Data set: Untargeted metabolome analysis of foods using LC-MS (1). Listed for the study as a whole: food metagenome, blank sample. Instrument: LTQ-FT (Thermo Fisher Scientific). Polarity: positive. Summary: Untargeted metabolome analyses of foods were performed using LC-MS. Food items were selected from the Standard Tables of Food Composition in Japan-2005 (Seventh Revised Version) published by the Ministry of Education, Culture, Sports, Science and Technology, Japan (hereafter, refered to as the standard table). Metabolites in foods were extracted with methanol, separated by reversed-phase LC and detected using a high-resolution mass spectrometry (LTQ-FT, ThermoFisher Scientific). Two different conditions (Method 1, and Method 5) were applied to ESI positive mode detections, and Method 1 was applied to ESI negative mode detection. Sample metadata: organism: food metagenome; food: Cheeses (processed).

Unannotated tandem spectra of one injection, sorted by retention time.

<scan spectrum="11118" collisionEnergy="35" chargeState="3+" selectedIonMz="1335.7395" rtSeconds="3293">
<mz_array>1922.0077 1926.6158 1945.7761 1961.2528 1963.3864 1968.1521 1971.5148 1976.3282 1980.9470 1998.1381</mz_array>
<intensity_array>173 232 999 390 208 665 178 388 278 470</intensity_array>
</scan>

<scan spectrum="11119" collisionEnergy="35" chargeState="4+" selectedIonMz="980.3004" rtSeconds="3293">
<mz_array>1882.3143 1917.6205 1924.7242 1942.0245 1946.1224 1965.2511 1974.6725 1979.2590 1983.2527 1987.5814</mz_array>
<intensity_array>198 225 317 999 414 638 377 726 233 300</intensity_array>
</scan>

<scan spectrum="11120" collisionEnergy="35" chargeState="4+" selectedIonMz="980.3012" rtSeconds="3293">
<mz_array>1899.0856 1902.1818 1928.6105 1960.2034 1978.0227 1978.8646 1980.6741 1981.6700 1991.4811 1999.9508</mz_array>
<intensity_array>278 176 203 343 150 206 573 260 394 999</intensity_array>
</scan>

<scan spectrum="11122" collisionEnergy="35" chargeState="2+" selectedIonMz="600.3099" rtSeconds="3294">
<mz_array>465.1815 491.2394 517.9091 709.3589 735.3949 736.4144 806.4191 935.4632 1034.4900 1035.4977</mz_array>
<intensity_array>568 432 243 695 999 216 252 249 608 172</intensity_array>
</scan>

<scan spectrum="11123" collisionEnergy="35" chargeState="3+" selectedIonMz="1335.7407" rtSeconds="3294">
<mz_array>1936.8641 1942.8087 1954.5891 1960.5559 1972.7928 1974.2660 1975.0787 1982.7786 1987.4714 1998.9242</mz_array>
<intensity_array>74 79 61 83 72 317 242 146 190 999</intensity_array>
</scan>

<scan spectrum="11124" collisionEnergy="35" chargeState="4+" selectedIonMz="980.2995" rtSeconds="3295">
<mz_array>1922.8167 1930.1019 1932.8168 1948.6373 1955.0690 1964.8625 1969.9138 1972.0321 1985.3397 1992.3342</mz_array>
<intensity_array>259 999 730 226 833 756 596 385 502 345</intensity_array>
</scan>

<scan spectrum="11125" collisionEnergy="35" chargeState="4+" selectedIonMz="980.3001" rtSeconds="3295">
<mz_array>1872.2843 1898.4152 1917.2581 1936.9156 1942.9235 1954.1395 1963.6044 1968.1390 1976.1210 1985.7213</mz_array>
<intensity_array>248 371 534 246 381 249 821 999 639 592</intensity_array>
</scan>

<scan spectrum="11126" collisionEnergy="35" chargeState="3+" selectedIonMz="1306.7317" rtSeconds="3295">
<mz_array>1833.8699 1874.7327 1945.1862 1960.7537 1978.2736 1981.3175 1985.1849 1987.6038 1989.3439 1993.1346</mz_array>
<intensity_array>158 109 190 999 166 212 76 163 128 318</intensity_array>
</scan>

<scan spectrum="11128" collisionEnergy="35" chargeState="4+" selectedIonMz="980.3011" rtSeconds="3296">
<mz_array>1894.8575 1926.9550 1940.6180 1945.6965 1961.9568 1965.0833 1970.1311 1972.0370 1975.1805 1991.6344</mz_array>
<intensity_array>413 999 355 635 132 166 129 204 326 180</intensity_array>
</scan>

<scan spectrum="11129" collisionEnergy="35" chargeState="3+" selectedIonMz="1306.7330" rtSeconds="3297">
<mz_array>1878.2235 1919.2532 1925.6041 1943.4091 1948.6547 1958.9700 1963.9760 1972.0085 1985.0422 1995.5911</mz_array>
<intensity_array>287 649 201 137 141 281 280 322 221 999</intensity_array>
</scan>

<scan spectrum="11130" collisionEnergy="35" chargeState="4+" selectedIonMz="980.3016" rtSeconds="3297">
<mz_array>1855.1000 1873.7284 1904.2361 1915.7413 1957.8673 1965.5978 1972.1100 1985.9412 1992.0575 1998.2567</mz_array>
<intensity_array>139 131 232 140 205 152 86 179 244 999</intensity_array>
</scan>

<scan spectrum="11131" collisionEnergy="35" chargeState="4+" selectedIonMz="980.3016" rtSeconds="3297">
<mz_array>924.6810 947.4341 1913.1335 1939.6793 1949.4320 1976.3147 1986.4768 1989.4451 1993.2878 1999.7006</mz_array>
<intensity_array>264 258 671 292 246 999 357 942 356 537</intensity_array>
</scan>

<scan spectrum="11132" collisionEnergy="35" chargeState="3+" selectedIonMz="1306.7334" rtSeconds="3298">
<mz_array>1916.8274 1920.9003 1936.3279 1943.8337 1947.9001 1955.8190 1969.1925 1980.8845 1997.1404 1998.9470</mz_array>
<intensity_array>32 87 999 56 36 41 56 45 47 47</intensity_array>
</scan>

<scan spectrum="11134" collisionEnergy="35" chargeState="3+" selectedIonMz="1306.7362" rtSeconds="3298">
<mz_array>1919.9972 1922.0858 1934.3815 1950.6844 1971.1620 1972.7941 1978.1594 1985.4642 1986.5262 1995.1749</mz_array>
<intensity_array>191 148 221 331 129 150 409 501 720 999</intensity_array>
</scan>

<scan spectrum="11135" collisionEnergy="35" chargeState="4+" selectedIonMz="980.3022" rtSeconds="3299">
<mz_array>1899.7621 1939.2379 1945.7283 1956.1581 1966.4586 1972.4601 1989.6311 1991.3650 1992.8153 1994.3236</mz_array>
<intensity_array>412 296 422 448 327 410 999 360 344 791</intensity_array>
</scan>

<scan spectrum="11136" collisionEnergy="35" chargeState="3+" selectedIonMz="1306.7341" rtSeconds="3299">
<mz_array>1878.4895 1885.1741 1925.8685 1927.7745 1931.1837 1944.4960 1955.7020 1957.7919 1971.2106 1998.7047</mz_array>
<intensity_array>275 182 999 328 759 233 203 409 280 598</intensity_array>
</scan>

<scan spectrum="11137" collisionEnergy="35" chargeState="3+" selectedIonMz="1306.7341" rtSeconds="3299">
<mz_array>1871.8766 1920.3103 1923.7584 1940.4352 1968.5880 1975.5372 1977.0792 1978.2356 1991.8074 1998.0027</mz_array>
<intensity_array>148 431 154 211 139 193 242 376 999 144</intensity_array>
</scan>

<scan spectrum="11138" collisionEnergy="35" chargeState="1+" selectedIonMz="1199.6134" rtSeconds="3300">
<mz_array>491.3472 709.3401 710.3854 735.3977 736.3943 806.4354 807.4398 936.5026 1034.6581 1035.5077</mz_array>
<intensity_array>219 198 375 689 999 194 335 174 232 968</intensity_array>
</scan>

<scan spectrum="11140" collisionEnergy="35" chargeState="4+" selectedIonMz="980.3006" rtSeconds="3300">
<mz_array>1881.3600 1913.7458 1936.2594 1948.5668 1962.5573 1972.0886 1979.5609 1989.3883 1991.9280 1995.7112</mz_array>
<intensity_array>159 215 585 357 218 114 353 200 999 198</intensity_array>
</scan>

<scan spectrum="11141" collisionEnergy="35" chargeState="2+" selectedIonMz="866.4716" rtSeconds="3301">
<mz_array>491.7109 637.4754 744.5710 781.8568 804.6715 806.6152 820.7204 848.4577 849.6853 926.7576</mz_array>
<intensity_array>474 320 464 336 351 999 918 719 387 849</intensity_array>
</scan>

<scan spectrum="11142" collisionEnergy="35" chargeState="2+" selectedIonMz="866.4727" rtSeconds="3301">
<mz_array>245.6378 472.6940 507.3380 522.4097 716.0046 752.4751 781.1312 797.4076 806.3210 831.2014</mz_array>
<intensity_array>184 197 209 440 186 319 999 289 254 285</intensity_array>
</scan>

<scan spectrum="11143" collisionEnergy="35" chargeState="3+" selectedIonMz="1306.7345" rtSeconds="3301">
<mz_array>1874.6896 1905.9910 1937.3235 1961.1915 1965.8171 1969.6786 1979.6725 1989.2753 1994.4749 1997.2113</mz_array>
<intensity_array>101 124 594 249 643 999 352 240 191 162</intensity_array>
</scan>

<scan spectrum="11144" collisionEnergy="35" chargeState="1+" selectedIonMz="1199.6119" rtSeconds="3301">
<mz_array>491.2880 709.4062 710.3569 735.3738 736.3757 806.4233 807.4380 936.4862 1034.6497 1035.5225</mz_array>
<intensity_array>150 163 257 676 946 184 437 200 226 999</intensity_array>
</scan>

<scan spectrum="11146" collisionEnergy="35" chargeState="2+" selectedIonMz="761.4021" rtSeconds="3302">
<mz_array>549.9120 630.8872 717.6621 818.7191</mz_array>
<intensity_array>170 999 100 173</intensity_array>
</scan>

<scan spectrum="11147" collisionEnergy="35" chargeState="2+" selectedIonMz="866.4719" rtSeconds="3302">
<mz_array>253.3311 781.2092 783.9626 806.4835 838.7622 853.2106 895.3693 930.9399 1570.9554 1712.5101</mz_array>
<intensity_array>245 750 365 249 451 381 252 247 999 347</intensity_array>
</scan>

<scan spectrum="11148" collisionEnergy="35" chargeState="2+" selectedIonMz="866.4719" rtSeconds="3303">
<mz_array>761.5345 781.6318 784.0128 806.5101 848.5964 926.4433 927.5298 944.2156 997.8779 1241.8503</mz_array>
<intensity_array>113 104 407 673 111 999 356 198 220 108</intensity_array>
</scan>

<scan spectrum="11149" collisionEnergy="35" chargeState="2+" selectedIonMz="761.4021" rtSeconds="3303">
<mz_array>221.6566 307.8914 459.5432 477.3726 570.4339 663.4619 716.7181 806.6225 827.6495 1134.6597</mz_array>
<intensity_array>409 398 255 218 237 398 999 458 344 381</intensity_array>
</scan>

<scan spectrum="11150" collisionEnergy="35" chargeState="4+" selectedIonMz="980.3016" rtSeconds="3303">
<mz_array>908.5239 924.7466 947.7207 960.7659 1032.6162 1039.6423 1923.6940 1942.0302 1986.5032 1996.8739</mz_array>
<intensity_array>173 877 728 326 209 179 999 173 898 253</intensity_array>
</scan>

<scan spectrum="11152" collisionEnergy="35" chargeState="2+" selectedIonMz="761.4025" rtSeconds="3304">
<mz_array>240.8804 391.1356 522.5829 567.3315 578.8638 620.3428 698.6737 717.7978 744.5357 1246.8336</mz_array>
<intensity_array>401 419 538 406 888 488 975 999 375 481</intensity_array>
</scan>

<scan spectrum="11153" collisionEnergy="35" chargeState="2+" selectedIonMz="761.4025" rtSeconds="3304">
<mz_array>699.5300 705.8039 716.4219 717.6856 735.4711 770.5074 787.5692 806.4615 852.0471 867.1367</mz_array>
<intensity_array>41 52 999 115 30 32 65 879 78 46</intensity_array>
</scan>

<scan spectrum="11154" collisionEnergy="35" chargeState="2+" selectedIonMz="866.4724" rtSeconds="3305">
<mz_array>394.6043 735.3818 782.4636 783.6584 806.5296 829.2396 849.6463 926.6775 995.8908 997.7541</mz_array>
<intensity_array>207 190 337 420 212 510 485 999 396 351</intensity_array>
</scan>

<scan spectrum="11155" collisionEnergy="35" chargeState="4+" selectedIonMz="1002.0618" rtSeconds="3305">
<mz_array>1811.1434 1909.6820 1926.6681 1929.7361 1970.4760 1974.7668 1985.9690 1987.9988 1994.1346 1999.4387</mz_array>
<intensity_array>72 97 47 54 999 50 81 275 80 62</intensity_array>
</scan>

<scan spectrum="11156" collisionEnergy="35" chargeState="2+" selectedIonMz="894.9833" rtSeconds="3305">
<mz_array>624.4896 634.6788 649.0425 681.7298 769.6353 772.6264 797.3930 1054.4044 1438.4456 1615.0056</mz_array>
<intensity_array>644 325 747 300 488 418 443 999 485 943</intensity_array>
</scan>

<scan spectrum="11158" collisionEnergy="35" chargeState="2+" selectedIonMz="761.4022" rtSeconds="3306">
<mz_array>240.9386 512.6099 524.2064 591.5747 614.8532 647.4542 717.9088 732.7552 743.5353 744.5737</mz_array>
<intensity_array>420 396 416 474 610 597 999 461 374 663</intensity_array>
</scan>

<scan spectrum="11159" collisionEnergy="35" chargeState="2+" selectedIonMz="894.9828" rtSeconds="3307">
<mz_array>667.7462 720.7502 772.6280 776.4581 812.2425 867.5403 876.3881 877.6632 1327.6976 1689.9877</mz_array>
<intensity_array>451 999 353 515 381 453 477 355 861 719</intensity_array>
</scan>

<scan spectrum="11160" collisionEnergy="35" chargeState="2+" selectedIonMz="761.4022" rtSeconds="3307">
<mz_array>417.1745 488.1302 662.3920 695.7511 722.5682 789.4670 806.5505 820.4044 1198.9541 1360.3214</mz_array>
<intensity_array>485 492 669 724 836 836 999 505 865 401</intensity_array>
</scan>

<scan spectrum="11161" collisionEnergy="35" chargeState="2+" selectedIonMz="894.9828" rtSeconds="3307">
<mz_array>721.0474 840.1107 871.3779 883.0706 1058.6013 1144.4819 1393.5306 1524.9174 1708.4274 1778.8134</mz_array>
<intensity_array>490 899 667 407 586 467 999 638 370 483</intensity_array>
</scan>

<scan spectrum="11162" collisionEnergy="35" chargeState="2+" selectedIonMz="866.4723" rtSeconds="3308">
<mz_array>336.2267 622.9532 734.4102 736.4080 783.5499 816.6711 837.5271 896.2523 1165.2129 1712.4299</mz_array>
<intensity_array>430 416 999 566 385 436 599 346 385 460</intensity_array>
</scan>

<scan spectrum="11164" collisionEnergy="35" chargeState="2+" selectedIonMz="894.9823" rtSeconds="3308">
<mz_array>549.7923 737.4982 806.5500 847.5051 852.4382 867.4391 983.7541 1052.5581 1650.1044 1741.6024</mz_array>
<intensity_array>286 379 918 574 357 259 720 266 640 999</intensity_array>
</scan>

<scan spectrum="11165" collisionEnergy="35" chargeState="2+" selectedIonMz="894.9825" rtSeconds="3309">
<mz_array>410.2126 625.1167 735.6307 779.4822 809.8848 828.6449 847.4476 1027.0564 1466.3263 1742.8875</mz_array>
<intensity_array>293 309 232 310 343 273 353 999 240 574</intensity_array>
</scan>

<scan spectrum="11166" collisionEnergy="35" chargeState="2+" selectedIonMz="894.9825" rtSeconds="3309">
<mz_array>636.1685 681.4969 762.9020 806.2598 852.4828 878.6477 966.4641 1772.1864 1780.2434 1784.9137</mz_array>
<intensity_array>237 421 476 453 324 315 248 804 513 999</intensity_array>
</scan>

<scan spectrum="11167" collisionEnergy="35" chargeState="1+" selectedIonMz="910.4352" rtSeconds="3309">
<mz_array>456.3328 539.3804 556.4351 584.3159 585.4091 604.0260 632.2222 797.1685 882.3887 892.6716</mz_array>
<intensity_array>266 187 162 263 264 193 999 261 793 240</intensity_array>
</scan>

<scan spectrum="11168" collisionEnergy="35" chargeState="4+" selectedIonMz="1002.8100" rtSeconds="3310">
<mz_array>1920.9885 1935.5995 1936.5129 1944.8759 1953.9841 1958.5577 1967.6407 1977.8260 1984.3547 1989.5385</mz_array>
<intensity_array>611 391 725 814 422 199 999 705 878 385</intensity_array>
</scan>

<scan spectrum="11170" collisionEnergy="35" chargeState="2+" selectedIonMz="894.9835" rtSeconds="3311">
<mz_array>235.9057 323.3401 419.2485 506.5345 625.6036 635.3260 835.9082 872.5077 877.8905 1042.3745</mz_array>
<intensity_array>341 372 539 589 332 441 393 531 999 349</intensity_array>
</scan>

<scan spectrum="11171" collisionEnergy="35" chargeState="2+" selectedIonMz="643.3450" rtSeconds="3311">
<mz_array>230.1539 285.1072 448.1802 594.4340 609.4401 772.5908 838.4880 1001.6428 1055.8169 1056.4216</mz_array>
<intensity_array>77 93 227 60 121 59 999 155 79 569</intensity_array>
</scan>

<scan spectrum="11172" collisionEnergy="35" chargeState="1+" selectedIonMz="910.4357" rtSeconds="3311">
<mz_array>539.3395 603.9435 632.0816 632.8101 683.5255 844.1670 858.9998 881.6188 882.5698 892.9223</mz_array>
<intensity_array>420 169 999 108 96 112 108 117 113 125</intensity_array>
</scan>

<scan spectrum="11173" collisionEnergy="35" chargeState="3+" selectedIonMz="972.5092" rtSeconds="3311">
<mz_array>1841.0814 1864.8126 1929.6224 1936.8645 1953.2213 1974.1310 1980.6229 1989.9333 1994.2748 1998.5045</mz_array>
<intensity_array>223 112 368 122 263 137 381 999 229 564</intensity_array>
</scan>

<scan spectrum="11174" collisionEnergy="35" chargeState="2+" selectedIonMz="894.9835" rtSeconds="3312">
<mz_array>476.7657 631.5639 669.4471 748.6729 752.3229 762.9390 984.2219 1039.0670 1053.3185 1085.8323</mz_array>
<intensity_array>513 615 773 672 902 828 545 999 617 633</intensity_array>
</scan>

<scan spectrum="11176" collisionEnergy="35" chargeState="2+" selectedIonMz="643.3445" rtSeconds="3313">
<mz_array>230.1630 285.0538 448.1818 594.4318 609.3535 692.2916 772.5259 838.4584 1001.4812 1056.2854</mz_array>
<intensity_array>115 94 288 98 106 68 74 999 175 532</intensity_array>
</scan>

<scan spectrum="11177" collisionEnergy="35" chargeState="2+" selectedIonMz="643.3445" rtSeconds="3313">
<mz_array>230.1788 285.1021 448.0795 594.3837 609.4648 838.4894 839.5424 1001.5200 1056.4358 1057.5026</mz_array>
<intensity_array>122 84 251 82 103 999 148 142 480 63</intensity_array>
</scan>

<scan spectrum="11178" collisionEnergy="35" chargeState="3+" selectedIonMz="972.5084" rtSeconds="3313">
<mz_array>1815.2482 1917.5452 1942.9735 1953.3894 1969.6740 1975.7699 1986.8094 1988.4622 1990.3420 1994.9426</mz_array>
<intensity_array>128 317 126 857 338 91 225 100 999 419</intensity_array>
</scan>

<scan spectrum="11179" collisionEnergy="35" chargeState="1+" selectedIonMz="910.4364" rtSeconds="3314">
<mz_array>279.2442 341.9761 469.1394 539.2457 604.1335 632.2266 652.2464 665.5352 888.1379 892.3132</mz_array>
<intensity_array>61 14 89 376 162 999 50 18 13 56</intensity_array>
</scan>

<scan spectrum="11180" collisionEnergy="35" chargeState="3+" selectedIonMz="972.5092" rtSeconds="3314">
<mz_array>1271.6348 1828.4872 1885.2465 1933.1959 1935.6168 1942.4929 1958.3297 1970.2826 1992.5731 1998.9945</mz_array>
<intensity_array>67 104 76 108 97 98 367 360 596 999</intensity_array>
</scan>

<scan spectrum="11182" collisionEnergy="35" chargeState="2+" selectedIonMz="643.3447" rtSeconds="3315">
<mz_array>230.1031 285.0802 448.1113 501.2397 594.4428 609.4399 772.3564 838.4479 1001.5746 1056.3468</mz_array>
<intensity_array>90 77 235 55 74 89 49 999 165 479</intensity_array>
</scan>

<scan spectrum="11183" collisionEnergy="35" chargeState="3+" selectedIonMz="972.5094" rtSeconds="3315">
<mz_array>1906.1503 1953.6769 1964.9646 1969.6227 1970.8235 1981.8064 1985.4470 1992.9347 1997.1866 1999.4430</mz_array>
<intensity_array>258 985 999 375 214 213 385 363 487 619</intensity_array>
</scan>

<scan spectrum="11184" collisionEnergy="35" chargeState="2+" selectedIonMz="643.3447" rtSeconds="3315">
<mz_array>230.0806 285.0403 448.0685 594.3781 609.3835 838.4686 839.5809 1001.5484 1056.3140 1057.3438</mz_array>
<intensity_array>139 118 301 88 107 999 155 173 503 150</intensity_array>
</scan>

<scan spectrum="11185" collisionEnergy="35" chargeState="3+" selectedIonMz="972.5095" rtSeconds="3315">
<mz_array>1823.7379 1834.8829 1921.1097 1941.5471 1968.6056 1977.0159 1985.5110 1993.9066 1995.7848 1997.7014</mz_array>
<intensity_array>61 119 204 308 999 264 58 176 71 106</intensity_array>
</scan>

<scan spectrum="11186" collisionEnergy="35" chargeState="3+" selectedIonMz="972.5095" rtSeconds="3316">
<mz_array>953.4625 963.3935 1714.4061 1893.6902 1927.2615 1953.9271 1957.7429 1959.6002 1987.4598 1997.9182</mz_array>
<intensity_array>225 191 290 176 999 347 227 391 364 367</intensity_array>
</scan>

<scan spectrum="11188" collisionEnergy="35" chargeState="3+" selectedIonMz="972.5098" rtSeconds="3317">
<mz_array>1128.4792 1845.5634 1908.3087 1934.9724 1958.8304 1967.8977 1970.4784 1974.9984 1988.6898 1999.2335</mz_array>
<intensity_array>289 599 230 421 214 460 812 512 629 999</intensity_array>
</scan>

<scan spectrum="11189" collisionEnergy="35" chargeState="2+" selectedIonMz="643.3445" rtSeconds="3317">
<mz_array>230.1835 285.0125 448.0670 501.3602 594.4948 609.3330 838.4688 839.4859 1001.5723 1056.3286</mz_array>
<intensity_array>99 96 278 52 78 102 999 68 173 472</intensity_array>
</scan>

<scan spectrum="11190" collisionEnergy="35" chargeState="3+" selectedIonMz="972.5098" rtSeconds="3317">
<mz_array>1919.4489 1932.0619 1938.0222 1949.3927 1953.6135 1969.3665 1972.5642 1994.0842 1997.2955 1998.4553</mz_array>
<intensity_array>99 100 999 293 566 147 727 666 361 151</intensity_array>
</scan>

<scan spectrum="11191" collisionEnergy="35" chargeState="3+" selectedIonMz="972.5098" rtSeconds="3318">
<mz_array>1058.5356 1821.1398 1879.0192 1889.4640 1906.2006 1955.4115 1958.5745 1975.7479 1977.5687 1984.7195</mz_array>
<intensity_array>113 382 117 131 95 926 999 965 233 296</intensity_array>
</scan>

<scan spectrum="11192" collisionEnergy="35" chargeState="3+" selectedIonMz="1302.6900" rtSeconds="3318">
<mz_array>1870.1276 1953.3771 1955.9973 1969.7483 1974.0128 1977.7288 1978.4269 1990.1979 1995.1083 1998.3624</mz_array>
<intensity_array>167 96 999 145 280 688 488 189 490 251</intensity_array>
</scan>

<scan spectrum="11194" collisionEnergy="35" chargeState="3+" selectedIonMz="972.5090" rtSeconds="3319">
<mz_array>875.1526 884.8005 1929.7458 1931.2491 1956.1320 1957.0280 1959.4760 1970.3727 1982.7719 1993.2126</mz_array>
<intensity_array>46 54 98 406 674 82 92 311 80 999</intensity_array>
</scan>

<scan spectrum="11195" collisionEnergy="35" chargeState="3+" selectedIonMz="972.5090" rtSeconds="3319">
<mz_array>1709.9230 1832.3723 1914.2263 1938.8956 1973.8717 1984.8795 1991.9709 1995.5432 1998.2272 1999.0074</mz_array>
<intensity_array>252 217 466 335 277 333 280 731 999 948</intensity_array>
</scan>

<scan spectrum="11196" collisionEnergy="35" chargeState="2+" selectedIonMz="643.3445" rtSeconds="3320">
<mz_array>230.2253 284.9955 448.1132 449.1727 609.3576 838.4910 839.4578 1002.5228 1056.3887 1057.3861</mz_array>
<intensity_array>147 141 422 165 129 873 999 216 285 757</intensity_array>
</scan>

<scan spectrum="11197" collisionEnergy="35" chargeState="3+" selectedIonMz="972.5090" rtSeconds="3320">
<mz_array>827.4127 828.4306 923.3262 930.4155 1032.6101 1033.6324 1057.6382 1058.5756 1990.2723 1999.3480</mz_array>
<intensity_array>550 342 999 308 353 306 263 372 446 873</intensity_array>
</scan>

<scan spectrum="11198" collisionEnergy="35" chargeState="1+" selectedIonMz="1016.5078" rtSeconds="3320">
<mz_array>437.1304 459.3404 608.5711 672.2935 674.9808 689.4985 821.6666 916.5518 988.7594 998.4725</mz_array>
<intensity_array>375 640 474 516 999 394 395 374 403 496</intensity_array>
</scan>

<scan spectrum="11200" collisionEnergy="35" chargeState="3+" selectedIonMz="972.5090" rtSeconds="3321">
<mz_array>827.2653 923.1509 1032.6021 1881.0272 1895.2140 1933.4534 1948.8334 1994.4674 1996.4269 1999.6448</mz_array>
<intensity_array>172 312 112 125 123 222 169 999 243 298</intensity_array>
</scan>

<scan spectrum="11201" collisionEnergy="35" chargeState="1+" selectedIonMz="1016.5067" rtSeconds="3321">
<mz_array>443.4075 547.8832 735.3696 851.2043 887.2362 933.9534 959.4272 960.8293 998.9939 1000.7025</mz_array>
<intensity_array>168 349 400 279 309 999 185 390 154 220</intensity_array>
</scan>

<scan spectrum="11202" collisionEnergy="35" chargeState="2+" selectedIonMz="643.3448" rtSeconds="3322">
<mz_array>230.2150 448.1230 449.1113 609.3869 838.4664 839.4600 1001.4709 1002.6199 1056.3303 1057.3345</mz_array>
<intensity_array>179 360 140 131 999 918 162 172 336 709</intensity_array>
</scan>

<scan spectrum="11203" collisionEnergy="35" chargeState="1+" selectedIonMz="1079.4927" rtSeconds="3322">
<mz_array>583.4523 715.8443 831.6130 948.6945 981.2157 985.5967 1022.7421 1057.4590 1061.4832 1070.2625</mz_array>
<intensity_array>251 373 493 308 225 429 270 689 999 976</intensity_array>
</scan>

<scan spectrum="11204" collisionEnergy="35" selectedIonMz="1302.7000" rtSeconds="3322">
<mz_array>977.5553 1038.6418 1071.8435 1155.9449 1203.8771 1208.9916 1210.9286 1214.7198 1284.6332 1285.7305</mz_array>
<intensity_array>824 715 645 606 849 463 519 518 999 765</intensity_array>
</scan>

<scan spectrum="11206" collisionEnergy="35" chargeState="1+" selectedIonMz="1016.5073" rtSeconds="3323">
<mz_array>276.7403 446.4889 575.3945 583.3658 620.4543 621.4570 735.4198 851.1531 917.8304 998.8452</mz_array>
<intensity_array>192 94 610 311 302 187 231 999 515 562</intensity_array>
</scan>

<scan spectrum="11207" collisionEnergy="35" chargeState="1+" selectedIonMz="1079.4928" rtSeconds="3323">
<mz_array>455.0811 583.4160 674.7395 803.6150 831.6240 905.5457 930.6475 948.7195 1060.7649 1062.6543</mz_array>
<intensity_array>718 358 490 324 222 613 578 999 390 262</intensity_array>
</scan>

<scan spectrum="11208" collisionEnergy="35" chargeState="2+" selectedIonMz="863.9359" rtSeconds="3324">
<mz_array>571.1456 670.1965 789.2605 809.2966 847.2982 849.7933 908.3527 993.2652 1057.7169 1058.6464</mz_array>
<intensity_array>131 456 180 140 146 93 199 92 999 103</intensity_array>
</scan>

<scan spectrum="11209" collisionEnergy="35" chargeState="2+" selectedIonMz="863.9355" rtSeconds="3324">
<mz_array>435.3989 523.3397 652.0837 733.4178 767.6111 836.6262 846.7917 847.7220 1188.3157 1365.7611</mz_array>
<intensity_array>580 606 541 520 793 906 522 999 502 501</intensity_array>
</scan>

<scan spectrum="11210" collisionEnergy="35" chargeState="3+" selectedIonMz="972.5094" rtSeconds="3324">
<mz_array>1875.7581 1899.4928 1909.7245 1944.9406 1963.3287 1978.0209 1985.5050 1986.9120 1991.2328 1999.2477</mz_array>
<intensity_array>60 72 86 113 999 117 110 300 250 60</intensity_array>
</scan>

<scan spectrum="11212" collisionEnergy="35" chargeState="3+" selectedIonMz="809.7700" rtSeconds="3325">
<mz_array>792.4068 1057.6077 1853.9020 1880.6493 1928.9139 1936.2042 1944.8671 1952.2542 1960.2039 1994.0631</mz_array>
<intensity_array>125 40 43 68 102 60 999 644 145 46</intensity_array>
</scan>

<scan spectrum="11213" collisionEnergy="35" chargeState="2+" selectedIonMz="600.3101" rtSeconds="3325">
<mz_array>247.0578 313.2781 318.0861 517.7751 562.3377 638.3725 788.3580 882.5070 887.4270 1034.5605</mz_array>
<intensity_array>54 132 102 122 884 999 163 392 673 604</intensity_array>
</scan>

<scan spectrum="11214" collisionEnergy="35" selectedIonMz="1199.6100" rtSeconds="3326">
<mz_array>471.1533 570.3964 638.3679 717.4749 788.3971 882.5092 887.4247 953.5259 1034.5424 1181.5989</mz_array>
<intensity_array>52 119 279 114 116 999 461 509 565 73</intensity_array>
</scan>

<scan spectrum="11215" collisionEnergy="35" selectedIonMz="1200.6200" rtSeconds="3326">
<mz_array>638.3201 788.4495 882.4365 883.5365 887.4465 888.5936 953.4528 954.4292 1034.5157 1035.5504</mz_array>
<intensity_array>274 109 999 278 487 116 510 123 611 135</intensity_array>
</scan>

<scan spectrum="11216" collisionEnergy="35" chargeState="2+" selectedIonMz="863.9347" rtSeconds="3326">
<mz_array>584.6165 716.5530 742.6405 813.1078 830.4819 836.7976 846.4273 956.8994 992.7759 1657.5265</mz_array>
<intensity_array>293 250 308 231 248 324 205 554 200 999</intensity_array>
</scan>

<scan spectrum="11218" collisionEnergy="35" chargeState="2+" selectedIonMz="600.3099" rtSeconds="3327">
<mz_array>313.1729 318.1273 517.7668 562.3430 638.3389 788.4606 882.5063 887.4353 935.6469 1034.4725</mz_array>
<intensity_array>135 87 103 909 999 135 358 644 41 524</intensity_array>
</scan>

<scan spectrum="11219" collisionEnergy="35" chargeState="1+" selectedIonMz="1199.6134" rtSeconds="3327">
<mz_array>473.2495 570.3889 638.3291 717.4613 788.4915 882.4257 887.5071 953.4293 1034.5071 1181.6133</mz_array>
<intensity_array>37 63 238 107 58 999 461 410 524 49</intensity_array>
</scan>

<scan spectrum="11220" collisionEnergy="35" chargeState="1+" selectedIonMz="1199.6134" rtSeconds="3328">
<mz_array>638.3334 717.3363 882.4901 883.5836 887.4407 888.5303 953.4624 954.5734 1034.4874 1035.6500</mz_array>
<intensity_array>240 115 999 303 547 149 493 129 549 137</intensity_array>
</scan>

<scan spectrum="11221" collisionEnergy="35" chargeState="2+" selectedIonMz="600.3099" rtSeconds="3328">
<mz_array>562.2989 563.3564 638.3290 639.3505 788.3594 882.4750 887.4504 888.5142 1034.4816 1035.5319</mz_array>
<intensity_array>999 171 854 192 146 384 644 192 526 160</intensity_array>
</scan>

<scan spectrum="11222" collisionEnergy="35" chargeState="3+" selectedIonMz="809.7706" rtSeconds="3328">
<mz_array>792.4821 1917.6593 1918.8895 1923.4130 1950.5240 1955.2698 1976.1049 1984.9954 1986.0140 1997.0740</mz_array>
<intensity_array>999 653 570 323 572 320 509 511 378 494</intensity_array>
</scan>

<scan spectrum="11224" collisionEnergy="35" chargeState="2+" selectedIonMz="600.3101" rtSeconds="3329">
<mz_array>247.0300 313.2229 318.1122 517.8589 562.3414 638.3221 788.4666 882.5106 887.4123 1034.5732</mz_array>
<intensity_array>59 126 104 91 942 999 131 407 666 578</intensity_array>
</scan>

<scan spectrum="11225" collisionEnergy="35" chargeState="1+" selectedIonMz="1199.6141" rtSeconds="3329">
<mz_array>570.4058 638.3894 717.4823 788.5070 859.5746 882.4454 887.5521 953.4703 1034.5681 1181.5044</mz_array>
<intensity_array>105 262 138 105 35 999 458 464 490 37</intensity_array>
</scan>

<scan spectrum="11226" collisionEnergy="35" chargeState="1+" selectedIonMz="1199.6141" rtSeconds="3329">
<mz_array>638.3363 717.3958 788.3849 882.4734 883.4720 887.4568 953.4823 954.5659 1034.4609 1035.5731</mz_array>
<intensity_array>298 106 104 999 237 443 450 130 516 126</intensity_array>
</scan>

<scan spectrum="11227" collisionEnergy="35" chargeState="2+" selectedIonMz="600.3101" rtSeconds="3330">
<mz_array>313.1647 562.2955 563.3128 638.3448 639.3481 882.4097 887.4443 888.4708 1034.4496 1035.4629</mz_array>
<intensity_array>125 999 185 936 203 298 607 139 450 172</intensity_array>
</scan>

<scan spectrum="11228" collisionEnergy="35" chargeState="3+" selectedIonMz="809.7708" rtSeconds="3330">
<mz_array>583.4203 792.5300 1937.1573 1952.2721 1963.1765 1974.1534 1986.2167 1989.7386 1991.2426 1998.1241</mz_array>
<intensity_array>28 229 44 186 27 999 81 185 32 133</intensity_array>
</scan>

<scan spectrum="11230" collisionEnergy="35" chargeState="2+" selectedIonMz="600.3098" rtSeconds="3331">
<mz_array>562.2857 563.3474 638.3621 639.4101 788.3652 882.4606 887.4214 888.5136 1034.4769 1035.6300</mz_array>
<intensity_array>999 190 905 215 139 308 579 171 504 141</intensity_array>
</scan>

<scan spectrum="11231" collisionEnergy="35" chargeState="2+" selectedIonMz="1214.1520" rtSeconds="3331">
<mz_array>1621.7990 1692.9503 1883.1189 1884.7844 1937.7347 1969.5436 1972.6190 1987.6830 1993.3601 1995.6598</mz_array>
<intensity_array>115 84 187 999 104 164 457 296 630 294</intensity_array>
</scan>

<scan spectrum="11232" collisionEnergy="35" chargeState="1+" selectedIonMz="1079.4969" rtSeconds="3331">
<mz_array>570.3212 583.1847 666.7515 821.7390 831.4341 886.9215 911.0714 1014.5042 1060.6091 1061.8040</mz_array>
<intensity_array>346 364 416 386 999 415 531 388 354 610</intensity_array>
</scan>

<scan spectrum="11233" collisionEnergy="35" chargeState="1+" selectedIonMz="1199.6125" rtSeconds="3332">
<mz_array>638.3840 639.3733 882.4208 883.4624 887.4989 888.4987 953.6221 954.4775 1034.6584 1035.5076</mz_array>
<intensity_array>155 180 374 999 201 438 178 494 140 526</intensity_array>
</scan>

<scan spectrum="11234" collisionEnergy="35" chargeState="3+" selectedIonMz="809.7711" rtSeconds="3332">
<mz_array>792.4175 1877.3918 1904.6097 1942.2540 1953.6234 1974.4402 1981.9991 1986.6515 1992.4537 1996.4011</mz_array>
<intensity_array>999 384 400 175 292 152 637 279 251 908</intensity_array>
</scan>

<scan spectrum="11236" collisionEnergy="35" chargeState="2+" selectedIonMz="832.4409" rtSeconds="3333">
<mz_array>409.1103 475.3395 508.2772 583.3569 607.2819 757.8498 908.6467 1057.5627 1156.6855 1189.5669</mz_array>
<intensity_array>51 51 200 28 859 126 151 999 95 27</intensity_array>
</scan>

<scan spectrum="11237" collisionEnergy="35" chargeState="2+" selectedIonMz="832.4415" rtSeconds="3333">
<mz_array>288.5444 475.3242 654.5053 690.5029 703.5118 743.8696 823.6248 908.9251 1057.9266 1190.1763</mz_array>
<intensity_array>502 390 422 999 327 409 890 523 972 933</intensity_array>
</scan>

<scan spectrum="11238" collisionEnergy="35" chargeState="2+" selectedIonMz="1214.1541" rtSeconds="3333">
<mz_array>1872.3678 1919.2196 1929.7869 1954.0255 1967.8451 1978.0940 1980.0565 1983.2611 1984.3190 1988.7654</mz_array>
<intensity_array>317 324 371 865 859 999 241 402 379 747</intensity_array>
</scan>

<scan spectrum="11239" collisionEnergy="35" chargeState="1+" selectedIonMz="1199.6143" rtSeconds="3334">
<mz_array>638.3489 639.3484 882.5560 883.4707 887.4702 888.4501 953.5345 954.5027 1034.6582 1035.5435</mz_array>
<intensity_array>170 154 479 999 188 482 145 465 153 518</intensity_array>
</scan>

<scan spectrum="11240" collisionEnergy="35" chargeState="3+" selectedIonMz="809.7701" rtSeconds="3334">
<mz_array>792.5455 793.4760 1870.5782 1895.1511 1970.9340 1977.3113 1978.2240 1979.0736 1996.1681 1997.7887</mz_array>
<intensity_array>550 211 311 313 468 266 999 182 240 214</intensity_array>
</scan>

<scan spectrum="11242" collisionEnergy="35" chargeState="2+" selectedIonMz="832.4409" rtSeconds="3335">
<mz_array>757.9648 803.3654 820.2347 977.7063 1040.5410 1043.2288 1057.7365 1156.5026 1177.5852 1247.8971</mz_array>
<intensity_array>560 280 564 383 283 408 999 385 356 317</intensity_array>
</scan>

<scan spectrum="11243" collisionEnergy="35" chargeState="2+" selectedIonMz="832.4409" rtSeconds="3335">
<mz_array>475.3599 508.2482 583.4995 607.2818 757.8724 908.6042 1057.5692 1156.5226 1189.4285 1255.4916</mz_array>
<intensity_array>58 194 36 854 143 120 999 133 50 44</intensity_array>
</scan>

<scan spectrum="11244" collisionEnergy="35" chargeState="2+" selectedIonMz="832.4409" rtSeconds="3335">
<mz_array>475.2490 508.2550 607.2263 608.2479 758.1042 908.5464 1057.5815 1058.5256 1156.6094 1189.3455</mz_array>
<intensity_array>62 200 803 193 185 154 999 357 97 70</intensity_array>
</scan>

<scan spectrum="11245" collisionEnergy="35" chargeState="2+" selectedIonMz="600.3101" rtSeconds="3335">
<mz_array>562.2844 563.3564 638.3686 639.3744 882.4672 883.5078 887.4864 888.4471 1034.4800 1035.4944</mz_array>
<intensity_array>999 277 859 277 333 167 538 236 423 265</intensity_array>
</scan>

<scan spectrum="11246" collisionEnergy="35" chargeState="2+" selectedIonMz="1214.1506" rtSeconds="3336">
<mz_array>806.4365 1057.5781 1621.9629 1869.1023 1885.9144 1924.8538 1939.9432 1954.4989 1968.4581 1980.9589</mz_array>
<intensity_array>442 234 878 364 586 260 240 494 644 999</intensity_array>
</scan>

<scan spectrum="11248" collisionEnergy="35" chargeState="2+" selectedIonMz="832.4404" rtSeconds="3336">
<mz_array>491.9870 501.5579 636.4272 669.4531 731.5490 758.0875 765.2006 796.5478 815.4677 1057.5747</mz_array>
<intensity_array>374 346 274 999 516 413 807 831 705 283</intensity_array>
</scan>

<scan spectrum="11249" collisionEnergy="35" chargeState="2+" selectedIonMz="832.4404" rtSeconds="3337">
<mz_array>475.3951 508.2068 583.3685 607.2289 757.8682 908.5679 1057.5222 1156.6373 1189.5186 1255.5890</mz_array>
<intensity_array>64 185 36 829 142 147 999 114 64 38</intensity_array>
</scan>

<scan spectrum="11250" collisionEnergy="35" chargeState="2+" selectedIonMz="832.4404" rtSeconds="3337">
<mz_array>475.2904 508.2028 607.2758 608.2917 757.9827 908.5059 1057.5918 1058.5923 1156.5505 1189.2622</mz_array>
<intensity_array>68 185 747 147 181 106 999 323 120 44</intensity_array>
</scan>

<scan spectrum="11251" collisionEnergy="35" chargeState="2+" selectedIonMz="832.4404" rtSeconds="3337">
<mz_array>508.2382 509.2316 607.3001 608.3009 609.2613 758.7369 909.5307 1057.4998 1058.5747 1059.5088</mz_array>
<intensity_array>284 172 956 640 174 380 155 284 869 999</intensity_array>
</scan>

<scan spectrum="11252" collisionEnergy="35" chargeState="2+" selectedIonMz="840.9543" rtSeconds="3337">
<mz_array>609.9409 644.3988 716.4853 727.8814 734.3138 776.4048 823.4166 883.0797 886.2209 1163.2512</mz_array>
<intensity_array>328 160 190 999 588 223 507 552 215 340</intensity_array>
</scan>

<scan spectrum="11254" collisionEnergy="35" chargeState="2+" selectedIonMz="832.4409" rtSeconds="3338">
<mz_array>475.1592 508.1702 583.3795 607.2769 608.3665 757.9791 908.5276 1057.5415 1058.6364 1156.5795</mz_array>
<intensity_array>62 192 56 779 108 152 99 999 279 86</intensity_array>
</scan>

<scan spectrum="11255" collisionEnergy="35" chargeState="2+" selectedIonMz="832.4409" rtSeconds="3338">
<mz_array>508.2859 509.2279 607.2696 608.3004 609.2696 758.8945 909.6282 1057.5848 1058.6331 1059.6055</mz_array>
<intensity_array>269 136 900 616 140 272 125 505 999 701</intensity_array>
</scan>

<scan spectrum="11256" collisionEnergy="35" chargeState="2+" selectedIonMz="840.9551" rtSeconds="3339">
<mz_array>508.2563 607.2728 706.8021 765.1614 775.3159 919.4719 989.1421 1069.5802 1073.6310 1074.6040</mz_array>
<intensity_array>328 963 225 336 212 230 191 183 999 653</intensity_array>
</scan>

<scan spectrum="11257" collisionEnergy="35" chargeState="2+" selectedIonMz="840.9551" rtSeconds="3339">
<mz_array>607.3011 653.5477 757.6049 775.5888 776.5627 809.4175 919.3699 959.4172 1025.4614 1074.7878</mz_array>
<intensity_array>535 387 401 314 336 430 537 521 396 999</intensity_array>
</scan>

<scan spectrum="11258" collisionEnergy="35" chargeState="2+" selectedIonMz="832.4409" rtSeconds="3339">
<mz_array>509.2960 607.2325 608.2643 609.2518 610.3627 758.9271 1057.5948 1058.6428 1059.5925 1060.5679</mz_array>
<intensity_array>325 734 872 440 250 355 212 606 999 949</intensity_array>
</scan>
